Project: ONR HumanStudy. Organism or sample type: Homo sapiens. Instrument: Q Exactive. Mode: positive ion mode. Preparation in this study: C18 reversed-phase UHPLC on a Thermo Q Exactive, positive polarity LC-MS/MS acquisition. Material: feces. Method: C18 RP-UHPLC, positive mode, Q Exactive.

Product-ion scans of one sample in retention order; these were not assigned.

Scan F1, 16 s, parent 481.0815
strong (>30%): 198.985 228.995 301.016
medium (5-30%): 140.068 180.974 199.986 200.983 210.985 216.995 240.995 259.005 302.017 303.012 319.027
weak (<5%): 85.028 229.996 241.996 252.995

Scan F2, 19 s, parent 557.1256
strong (>30%): 365.105
medium (5-30%): 187.048 215.016 245.050 275.024 366.108
weak (<5%): 85.029 165.057 169.035 182.084 185.029 203.056 227.043 246.052 305.076 365.041 395.073 437.077

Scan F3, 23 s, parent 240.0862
strong (>30%): 140.034 240.089
medium (5-30%): 58.065 84.081 85.028 87.044 97.028 101.060 110.060 126.055 128.107 154.050 173.047 181.049 194.084 196.097 222.075 223.059

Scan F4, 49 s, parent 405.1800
strong (>30%): 217.074 245.069
medium (5-30%): 199.067 218.082 227.059 235.085 245.046 246.072 263.079 303.085 341.164 359.173
weak (<5%): 151.041 181.052 200.070 227.094 323.156 360.182

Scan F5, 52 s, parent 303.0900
strong (>30%): 137.060 245.069
medium (5-30%): 123.044 125.097 138.063 147.046 151.039 199.064 217.074 227.063 263.904
weak (<5%): 107.086 139.040 143.108 172.991 226.896 263.081 281.917

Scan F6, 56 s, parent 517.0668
strong (>30%): 343.997
medium (5-30%): 264.982 265.991 277.989 316.004 325.004 334.017 345.001 362.014 476.048
weak (<5%): 123.044 139.040 237.958 252.983 266.996 314.996 346.010 363.020

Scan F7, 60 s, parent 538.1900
strong (>30%): 303.085
medium (5-30%): 123.046 139.039 151.039 304.088
weak (<5%): 104.071 163.040 165.056 168.952 181.051 193.051 223.175 285.076 303.053 305.096 370.696 483.086

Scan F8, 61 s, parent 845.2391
strong (>30%): 123.045 139.039 165.055 291.085
medium (5-30%): 292.093
weak (<5%): 52.009 140.043 147.046 249.083 382.225

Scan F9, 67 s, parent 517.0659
strong (>30%): 343.997 345.002
medium (5-30%): 237.955 252.984 264.983 265.986 277.985 314.993 316.002 334.012 362.007 476.041 494.060
weak (<5%): 139.041 266.996 338.013 343.959 363.019

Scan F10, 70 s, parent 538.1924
strong (>30%): 303.085
medium (5-30%): 123.044 139.039 151.039 304.089
weak (<5%): 147.046 152.044 163.038 165.054 181.050 193.049 217.089 285.075 304.057 305.093

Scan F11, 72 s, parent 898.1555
strong (>30%): 343.997
medium (5-30%): 264.982 265.989 314.999 325.006 338.015 343.959 345.008 362.013 476.049
weak (<5%): 117.086 134.116 135.100 240.293 273.080 459.170

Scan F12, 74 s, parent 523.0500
strong (>30%): 303.085
medium (5-30%): 123.044 139.039 147.045 151.039 181.052 252.979 264.979 291.091 303.053 304.094 325.007 345.006 363.022
weak (<5%): 165.056 210.971 266.997 317.012

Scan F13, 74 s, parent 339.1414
strong (>30%): 339.141
medium (5-30%): 139.041 225.008
weak (<5%): 98.946 118.894 280.901 321.134

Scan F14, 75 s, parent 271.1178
strong (>30%): 139.039 271.118
medium (5-30%): 73.029 98.975 110.975 116.986 123.044 128.986 140.042 146.996 170.996 174.025 183.031 189.007 192.036 227.022 240.047 263.022

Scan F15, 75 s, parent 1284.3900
strong (>30%): 139.039 291.085
medium (5-30%): 123.044 165.054 292.088 423.131
weak (<5%): 140.044 147.045 151.040 163.040 166.060 174.038 291.056 332.372 528.552 991.431

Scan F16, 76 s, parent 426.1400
strong (>30%): 123.044 139.039 140.042 141.046 293.091
medium (5-30%): 124.047 125.049 147.044 148.047 165.055 166.058 167.060 225.110 291.085 292.088 294.099
weak (<5%): 142.049 344.004

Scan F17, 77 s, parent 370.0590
strong (>30%): 209.014 227.022 347.043
medium (5-30%): 197.014 207.139 215.025 222.995 228.028 321.032 329.035 337.093 365.058

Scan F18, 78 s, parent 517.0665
strong (>30%): 343.997
medium (5-30%): 237.955 252.979 264.979 265.986 277.986 314.994 316.001 325.000 334.013 345.002 362.008 363.013 476.039
weak (<5%): 210.969 266.994 338.014 494.047

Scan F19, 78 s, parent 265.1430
strong (>30%): 93.070 95.049 109.066 119.085 121.065 135.080 147.080 159.080 159.119 161.096 165.091 175.075 175.112 187.112 201.127 203.107 247.132 265.146

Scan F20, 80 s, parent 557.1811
strong (>30%): 139.041 292.977 557.183
medium (5-30%): 64.045 91.935 123.046 139.030 172.953 187.049 190.966 245.065 329.088 384.346

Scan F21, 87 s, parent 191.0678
strong (>30%): 105.963 107.960 116.966 139.982 167.977 191.068
medium (5-30%): 80.946 105.071 123.966 128.021 133.065 149.955 151.952 154.971 161.062 167.964 168.977 169.961

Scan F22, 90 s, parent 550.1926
strong (>30%): 303.085
medium (5-30%): 123.046 151.039 181.049 303.054 304.089
weak (<5%): 116.072 137.061 139.041 147.045 152.043 165.057 193.051 211.098 285.079 435.133

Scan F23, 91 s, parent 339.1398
strong (>30%): 339.140
weak (<5%): 70.066 109.066 139.040 195.162 239.092 315.889 321.132

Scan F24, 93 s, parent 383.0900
strong (>30%): 225.091 269.079 301.106 329.101 383.094
medium (5-30%): 182.075 187.078 197.096 219.104 241.089 249.116 255.105 257.116 273.115 283.099 297.078 319.117 330.110

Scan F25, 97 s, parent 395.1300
strong (>30%): 185.042 234.086 235.094
medium (5-30%): 167.072 185.083 231.104 232.074 233.080 249.116 366.135 367.140
weak (<5%): 97.029 99.044 101.050 219.066 219.212 247.738 380.344

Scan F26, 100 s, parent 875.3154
strong (>30%): 501.158
medium (5-30%): 397.146 398.148 502.161
weak (<5%): 185.083 234.089 235.097 317.088 503.165

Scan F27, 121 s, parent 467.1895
strong (>30%): 123.044 151.039 155.070 167.073 181.049 183.065
medium (5-30%): 95.050 124.040 137.062 139.040 140.048 153.056 179.071 193.052 208.075 209.083 225.079 295.084

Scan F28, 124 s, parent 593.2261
strong (>30%): 205.047 431.167 593.226
medium (5-30%): 181.051 250.083 285.135 301.110 309.133 349.116 432.178 447.186
weak (<5%): 123.045 167.071 204.078 265.107 323.114 351.181 353.198

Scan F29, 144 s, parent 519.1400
strong (>30%): 181.049 519.147
medium (5-30%): 182.055 205.047 249.112 250.115
weak (<5%): 85.029 95.049 99.045 137.060 155.072 167.073 202.088 207.141 217.088 339.128 357.137 365.091

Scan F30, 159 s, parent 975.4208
strong (>30%): 395.204
medium (5-30%): 396.208 603.205 604.209
weak (<5%): 393.196 394.199 397.218 441.157

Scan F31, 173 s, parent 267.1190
strong (>30%): 81.070 95.049 95.085 99.044 101.060 107.086 109.065 121.101 123.080 131.086 145.101 149.098 171.116 191.107 209.117 231.138 249.111 249.148

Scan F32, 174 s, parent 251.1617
strong (>30%): 251.161
medium (5-30%): 81.070 85.065 93.070 95.049 95.086 99.044 105.070 107.086 109.066 119.086 133.101 135.081
weak (<5%): 123.082 125.061 145.103 147.119 175.114

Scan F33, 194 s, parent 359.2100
strong (>30%): 59.050 69.070 71.049 83.085 97.065 99.044 107.049 107.085 109.065 111.080 123.080 125.060 125.096 143.070 167.070 181.050 209.154 307.194

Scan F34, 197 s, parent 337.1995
strong (>30%): 337.197
medium (5-30%): 93.071 99.044 107.049 107.086 109.065 121.065 123.080 125.096 135.081 153.091 306.205
weak (<5%): 95.086 111.081 119.085 125.061 165.093 279.160

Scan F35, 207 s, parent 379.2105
strong (>30%): 379.215
medium (5-30%): 71.050 81.070 93.070 95.085 99.044 107.085 109.066 109.101 121.101 123.081 125.096 127.112 135.082 149.096 153.091 263.129 321.167

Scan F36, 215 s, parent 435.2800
strong (>30%): 435.283
medium (5-30%): 125.098 319.158
weak (<5%): 59.050 81.071 93.071 95.050 95.087 99.045 107.086 109.066 123.082 153.093 165.094 167.073 183.105 189.115 335.190

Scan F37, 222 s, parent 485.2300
strong (>30%): 81.071 95.085 97.066 97.101 99.044 107.085 109.066 111.081 119.087 123.080 125.097 149.098 153.093 183.102 227.131 423.234 433.259 439.229

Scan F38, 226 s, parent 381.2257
strong (>30%): 95.086 99.044 123.043 381.231
medium (5-30%): 71.049 85.065 93.070 95.050 97.066 107.086 109.065 123.080 125.061 127.113 133.101 155.108 165.093 265.145

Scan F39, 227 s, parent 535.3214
strong (>30%): 93.071 95.086 97.066 99.045 107.085 109.066 109.102 125.096 137.061 137.098 143.108 163.114 177.057 191.109 227.128 309.171 419.249 447.355

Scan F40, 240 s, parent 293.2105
strong (>30%): 67.054 81.070 93.070 95.049 95.085 99.080 105.070 107.049 107.085 121.101 123.080 149.098 151.112 163.111 209.117 223.133 275.204 277.219

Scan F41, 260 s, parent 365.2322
strong (>30%): 365.236
medium (5-30%): 71.086 81.071 85.065 93.071 95.050 95.086 99.045 99.081 107.086 111.081 123.043 123.082 125.098 127.113 135.118 149.098 165.093

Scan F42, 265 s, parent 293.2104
strong (>30%): 69.070 71.086 81.070 93.070 95.049 95.085 99.044 99.080 107.085 121.101 123.080 125.096 149.098 151.112 163.112 177.164 275.200 293.215

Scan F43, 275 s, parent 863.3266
strong (>30%): 145.028 177.055
medium (5-30%): 137.060 151.075 175.075 178.058 189.094 203.107
weak (<5%): 81.034 117.035 131.087 146.033 149.061 163.077 177.033 247.064 285.116 351.165

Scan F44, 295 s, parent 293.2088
strong (>30%): 67.054 71.086 81.070 93.070 95.049 95.085 97.065 99.080 107.086 109.101 125.096 133.101 149.096 151.112 193.123 275.204 277.220
medium (5-30%): 121.101

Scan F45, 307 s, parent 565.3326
strong (>30%): 67.055 81.070 83.086 93.071 95.050 95.085 97.101 107.085 109.101 119.087 121.102 123.080 125.096 133.103 147.117 149.096 227.131 447.350

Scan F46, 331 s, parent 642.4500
strong (>30%): 57.070 71.086 81.070 83.086 89.060 93.070 95.049 95.085 97.101 99.044 107.085 109.101 121.101 125.096 133.101 135.117 149.096 183.102

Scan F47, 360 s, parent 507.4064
strong (>30%): 223.130
medium (5-30%): 90.977 224.137 327.232 373.233 507.414
weak (<5%): 57.071 81.070 88.090 205.199 223.110 391.000 477.362

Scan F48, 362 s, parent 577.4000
strong (>30%): 577.405
medium (5-30%): 90.977 123.043 275.168 293.141 293.174 327.232 373.239
weak (<5%): 79.974 89.060 147.066 158.966 374.236

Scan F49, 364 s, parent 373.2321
strong (>30%): 90.977 327.227
medium (5-30%): 238.910 328.236 373.236
weak (<5%): 158.966 199.068 214.856 329.249 336.694

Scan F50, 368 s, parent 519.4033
strong (>30%): 235.130 519.402
medium (5-30%): 236.137
weak (<5%): 80.948 90.977 93.958 98.942 109.089 158.966 162.865 203.840 213.759 235.108 315.194 400.892

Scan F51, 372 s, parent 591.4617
strong (>30%): 307.187
medium (5-30%): 308.190 591.458
weak (<5%): 136.966 184.890 208.956 309.197 553.378

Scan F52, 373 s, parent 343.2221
strong (>30%): 343.222
medium (5-30%): 89.060 90.977 107.968 299.198
weak (<5%): 105.034 128.977 140.070 155.070

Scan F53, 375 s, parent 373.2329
strong (>30%): 90.977 327.226
medium (5-30%): 158.966 328.230 373.236
weak (<5%): 91.981 185.218 231.814

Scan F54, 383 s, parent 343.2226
strong (>30%): 343.221
medium (5-30%): 90.978 107.968 299.199
weak (<5%): 53.044 100.898 107.962 163.076 164.950 259.137 318.276 328.930

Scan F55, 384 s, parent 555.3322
strong (>30%): 497.279 498.280
medium (5-30%): 90.977 91.058 109.151 216.925 356.082 441.221 509.177
weak (<5%): 61.995 77.109

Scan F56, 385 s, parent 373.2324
strong (>30%): 90.977 327.226
medium (5-30%): 328.236 373.238
weak (<5%): 59.050 76.021 158.965 329.248 347.979

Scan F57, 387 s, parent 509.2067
strong (>30%): 90.977 327.226 373.233
medium (5-30%): 133.087 150.086 158.966 328.234 374.242 507.189
weak (<5%): 112.000

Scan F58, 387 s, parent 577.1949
strong (>30%): 90.977 327.227 373.232
medium (5-30%): 59.020 328.232 374.240

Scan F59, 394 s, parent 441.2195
strong (>30%): 90.977 327.226 373.232
medium (5-30%): 59.061 328.235 374.241
weak (<5%): 73.029 73.051 158.965 181.869 334.684

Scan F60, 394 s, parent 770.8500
strong (>30%): 90.977 158.964 226.952
medium (5-30%): 294.943 362.930
weak (<5%): 371.136 591.645
